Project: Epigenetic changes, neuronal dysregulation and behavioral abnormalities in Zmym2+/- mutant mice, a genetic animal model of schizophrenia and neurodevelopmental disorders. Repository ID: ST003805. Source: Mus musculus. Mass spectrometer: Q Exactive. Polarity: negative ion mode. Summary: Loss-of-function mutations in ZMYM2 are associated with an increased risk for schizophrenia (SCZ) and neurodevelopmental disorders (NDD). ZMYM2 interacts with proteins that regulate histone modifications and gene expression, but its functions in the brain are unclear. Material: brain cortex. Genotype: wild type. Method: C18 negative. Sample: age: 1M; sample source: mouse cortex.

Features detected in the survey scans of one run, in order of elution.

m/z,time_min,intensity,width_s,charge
628.810,0.65,7.3e5,3,-
714.730,0.65,7.2e5,3,-
612.836,0.65,7.0e5,3,-
786.674,0.65,5.9e5,3,-
376.926,0.65,5.7e5,3,-
696.798,0.65,4.9e5,3,-
712.772,0.65,4.8e5,2,-
392.901,0.65,4.7e5,3,-
360.953,0.65,4.4e5,3,-
512.901,0.65,4.3e5,3,-
476.862,0.65,4.1e5,3,-
292.965,0.65,4.0e5,3,-
784.716,0.65,3.8e5,3,-
780.760,0.65,3.8e5,2,-
644.785,0.65,3.3e5,2,-
764.786,0.65,3.2e5,3,-
688.737,0.65,3.2e5,4,-
704.711,0.65,3.0e5,3,-
378.885,0.66,2.4e6,3,1
462.846,0.66,1.7e6,3,-
394.859,0.66,7.9e5,3,-
466.802,0.66,7.3e5,3,-
460.888,0.66,6.5e5,3,-
560.823,0.66,5.0e5,2,-
464.843,0.66,4.9e5,3,-
716.689,0.66,4.1e5,3,-
634.725,0.66,4.0e5,3,-
308.939,0.66,3.9e5,2,-
798.692,0.66,3.7e5,3,-
620.750,0.66,3.4e5,3,-
520.815,0.66,3.2e5,4,-
546.807,0.66,1.8e6,3,1
142.975,0.66,1.7e6,3,-
210.962,0.66,9.1e5,3,-
632.727,0.66,7.1e5,3,-
550.763,0.66,6.1e5,3,-
212.921,0.67,2.5e6,3,-
464.804,0.67,1.9e6,3,-
548.765,0.67,1.5e6,3,-
557.901,0.67,1.4e6,2,1
641.863,0.67,1.4e6,1,1
310.898,0.67,1.1e6,3,-
741.798,0.67,9.1e5,2,-
625.889,0.67,7.1e5,2,-
809.786,0.67,7.0e5,2,-
825.760,0.67,6.5e5,2,-
562.781,0.67,5.9e5,2,-
286.864,0.67,5.6e5,6,-
793.812,0.67,5.6e5,2,-
587.890,0.67,5.5e5,1,-
478.820,0.67,5.1e5,3,-
743.796,0.67,4.9e5,2,-
671.851,0.67,4.4e5,1,-
727.822,0.67,4.1e5,2,-
491.912,0.67,4.0e5,1,-
457.967,0.67,4.0e5,2,-
571.916,0.67,4.0e5,2,-
214.919,0.67,3.7e5,3,-
739.839,0.67,3.7e5,1,-
435.943,0.67,3.5e5,1,-
755.814,0.67,3.4e5,1,-
421.927,0.67,2.3e6,2,-
405.953,0.67,2.3e6,2,-
337.966,0.67,2.1e6,2,-
489.914,0.67,1.8e6,2,-
321.992,0.67,1.8e6,2,1
573.875,0.67,1.7e6,2,1
505.888,0.67,1.5e6,2,-
657.837,0.67,1.5e6,2,-
589.849,0.67,1.2e6,2,1
725.824,0.67,1.1e6,2,-
673.811,0.67,1.0e6,1,-
473.940,0.67,9.8e5,2,-
389.979,0.67,9.5e5,2,-
254.005,0.67,9.2e5,2,-
353.940,0.67,8.3e5,2,-
437.901,0.67,8.0e5,2,-
306.018,0.67,7.7e5,2,-
709.850,0.67,6.2e5,2,-
541.928,0.67,6.2e5,2,-
757.773,0.67,5.4e5,1,-
521.862,0.67,5.1e5,1,-
675.809,0.67,5.0e5,1,-
423.925,0.67,4.7e5,1,-
655.878,0.67,4.7e5,2,-
659.835,0.67,4.5e5,2,-
419.969,0.67,4.5e5,1,-
507.886,0.67,4.3e5,1,-
605.823,0.67,4.0e5,1,-
503.929,0.67,3.8e5,2,-
827.758,0.67,3.6e5,1,-
639.904,0.67,3.5e5,1,-
811.785,0.67,3.5e5,1,-
302.838,0.67,3.2e5,5,-
407.951,0.67,3.1e5,1,-
698.921,0.67,3.0e5,1,-
519.903,0.67,3.0e5,2,-
439.899,0.67,2.9e5,1,-
269.978,0.67,2.9e5,2,-
238.030,0.67,7.2e5,2,-
